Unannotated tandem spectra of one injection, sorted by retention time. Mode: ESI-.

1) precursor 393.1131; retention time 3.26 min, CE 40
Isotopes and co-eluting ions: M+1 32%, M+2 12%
m/z	Height
311.1110	249
300.8961	24
256.0674	92
203.0870	999
203.0524	34
202.0788	1000
201.0719	288
114.0561	288
59.0140	45

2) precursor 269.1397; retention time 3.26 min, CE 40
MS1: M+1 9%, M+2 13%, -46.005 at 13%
m/z	Height
224.2628	20
203.0868	805
202.0788	1000
201.0715	281
114.0564	34
72.9932	140
55.9458	26

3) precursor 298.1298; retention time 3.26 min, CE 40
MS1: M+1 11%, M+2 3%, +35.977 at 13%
m/z	Height
298.1312	96
203.0871	804
203.0326	24
202.0788	1000
202.0581	14
202.0536	24
201.0716	260
127.8411	21

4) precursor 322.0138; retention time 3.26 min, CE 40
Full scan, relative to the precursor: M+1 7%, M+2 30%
m/z	Height
322.0139	38
224.9610	67
206.9506	75
203.0870	772
202.0788	1000
201.0712	262
151.0932	22
114.0563	72
88.9688	23

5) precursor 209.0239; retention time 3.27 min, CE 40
m/z	Height
209.0236	137
203.0873	850
203.0525	25
202.0788	1000
202.0580	18
201.0719	305
124.0074	278
121.0296	199
80.9652	48
79.9575	50
50.0334	25

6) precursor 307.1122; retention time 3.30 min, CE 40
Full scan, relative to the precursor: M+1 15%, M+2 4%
m/z	Height
229.1354	337
211.0108	31
203.0871	788
202.0788	1000
201.0717	325
91.0554	159
64.8912	28

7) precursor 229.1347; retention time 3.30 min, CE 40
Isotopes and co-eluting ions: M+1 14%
m/z	Height
229.1357	63
203.0870	815
202.0788	1000
201.0715	238
91.0555	344
83.0254	39
82.0176	61

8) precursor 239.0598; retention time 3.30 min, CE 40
m/z	Height
223.0286	584
203.0872	731
202.0788	1000
202.0557	20
201.0721	278
92.0589	29
91.0222	65
75.9992	26
74.9910	38
61.9886	54
59.0140	93

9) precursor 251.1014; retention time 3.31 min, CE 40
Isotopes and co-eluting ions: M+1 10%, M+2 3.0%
m/z	Height
251.1016	55
203.0873	806
202.0788	1000
201.0716	238
114.0562	692
113.1417	28
84.9909	100
61.9886	34

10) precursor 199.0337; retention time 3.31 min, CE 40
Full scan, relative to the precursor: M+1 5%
m/z	Height
143.8818	46
62.1649	41
61.9885	1000

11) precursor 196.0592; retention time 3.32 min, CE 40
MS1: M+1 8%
m/z	Height
177.8951	36
114.0561	1000
61.9884	39
59.0139	31

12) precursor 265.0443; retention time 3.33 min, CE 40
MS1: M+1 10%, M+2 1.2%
m/z	Height
265.0441	29
203.0869	30
202.0788	33
180.0668	37
163.0399	13
61.9884	1000

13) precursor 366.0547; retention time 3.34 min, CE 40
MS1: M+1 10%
m/z	Height
284.0515	321
220.0604	67
203.0870	714
202.0788	1000
202.0490	858
202.0258	58
201.0712	258
130.0253	28
107.0503	200
106.0426	81
72.0092	39

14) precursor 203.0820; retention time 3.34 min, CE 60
m/z	Height
201.0716	314
201.0280	39
153.9600	28
120.0540	37
118.0511	34
108.0543	98
72.0091	32
61.9884	155
59.0139	1000

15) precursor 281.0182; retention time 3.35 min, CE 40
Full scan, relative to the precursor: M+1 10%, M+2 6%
m/z	Height
220.9854	25
203.0869	596
202.9766	26
202.0788	635
201.0719	158
180.0670	71
99.9264	22
61.9884	1000

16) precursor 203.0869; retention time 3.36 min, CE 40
m/z	Height
203.0869	999
201.0716	390
159.0337	55
145.9592	32
108.0538	128
107.0456	69
88.9221	30
61.9886	105
59.0139	1000

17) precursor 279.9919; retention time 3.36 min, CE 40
m/z	Height
258.8125	27
236.0008	36
234.9977	26
219.9831	136
218.9758	49
203.0869	838
202.0788	1000
201.0712	297
99.9259	312
78.0869	22

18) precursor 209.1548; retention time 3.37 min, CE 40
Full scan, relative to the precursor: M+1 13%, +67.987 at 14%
m/z	Height
209.1555	222
203.0872	780
202.0788	1000
202.0558	24
201.0713	275
127.9922	23
121.1402	25
121.0299	85
59.0141	38

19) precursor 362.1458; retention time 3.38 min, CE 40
m/z	Height
231.7338	28
203.0870	846
202.1030	56
202.0788	1000
201.0718	287
181.0718	31
180.0670	87
125.1693	27
54.0312	23

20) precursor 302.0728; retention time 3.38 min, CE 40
m/z	Height
203.0870	787
202.1026	50
202.0788	1000
201.0718	312
188.0842	34
66.9565	31
61.9884	72

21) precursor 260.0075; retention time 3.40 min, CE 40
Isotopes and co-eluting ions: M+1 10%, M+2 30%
m/z	Height
260.0092	33
220.0587	56
203.0868	737
202.0788	1000
202.0493	349
201.0709	289
107.0504	65
106.0427	79
72.0092	41

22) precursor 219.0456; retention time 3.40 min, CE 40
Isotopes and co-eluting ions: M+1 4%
m/z	Height
203.0869	816
202.0788	1000
201.0718	269
162.9171	32
105.0901	30
59.0138	62

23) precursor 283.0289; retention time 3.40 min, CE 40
m/z	Height
222.9996	39
203.0868	822
202.0788	1000
202.0541	26
201.0714	281
201.0262	225
118.9695	32
116.9014	28
59.0139	251

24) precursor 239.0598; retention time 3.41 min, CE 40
m/z	Height
223.0285	574
203.0871	768
202.0788	1000
201.0714	246
194.9055	33
181.0704	108
116.9290	44
91.0223	65
61.9885	36
59.0140	106
58.9125	27

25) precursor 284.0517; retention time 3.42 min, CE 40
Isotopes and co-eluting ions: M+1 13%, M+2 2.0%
m/z	Height
237.9947	25
227.8530	25
220.7863	28
203.0865	705
202.0788	1000
202.0496	225
202.0280	48
201.0714	229
165.9838	25
107.0508	56
106.0428	55

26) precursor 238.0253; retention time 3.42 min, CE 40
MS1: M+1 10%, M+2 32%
m/z	Height
238.0269	84
203.0865	735
202.0788	1000
201.0708	286
180.0666	480
163.0410	139
150.9158	28
119.0506	92
117.9291	38
116.9284	52
94.8825	25
74.0726	26
72.0094	38
61.9886	42
59.0141	42

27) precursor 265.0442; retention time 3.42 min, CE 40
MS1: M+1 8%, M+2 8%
m/z	Height
203.0866	745
202.0788	1000
201.0706	276
194.1568	26
96.9602	85
61.9884	227

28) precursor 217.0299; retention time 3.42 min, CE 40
m/z	Height
203.0868	348
202.0788	467
201.0715	134
178.9033	18
174.9924	299
132.9821	21
132.0305	15
75.0427	16
61.9885	24
59.0139	1000

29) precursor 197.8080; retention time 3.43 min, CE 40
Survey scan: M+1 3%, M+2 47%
m/z	Height
197.8079	676
162.8391	1000
160.8421	365

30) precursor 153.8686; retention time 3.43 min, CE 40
m/z	Height
153.8687	1000
118.9004	13

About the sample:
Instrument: Thermo Orbitrap Exploris 120
Run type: pooled QC
Run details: chromatography: HILIC; Atlantis Premier BEH Z-HILIC Column (2.1 × 100 mm, 1.7 μm); material: Tumor cells
Dataset: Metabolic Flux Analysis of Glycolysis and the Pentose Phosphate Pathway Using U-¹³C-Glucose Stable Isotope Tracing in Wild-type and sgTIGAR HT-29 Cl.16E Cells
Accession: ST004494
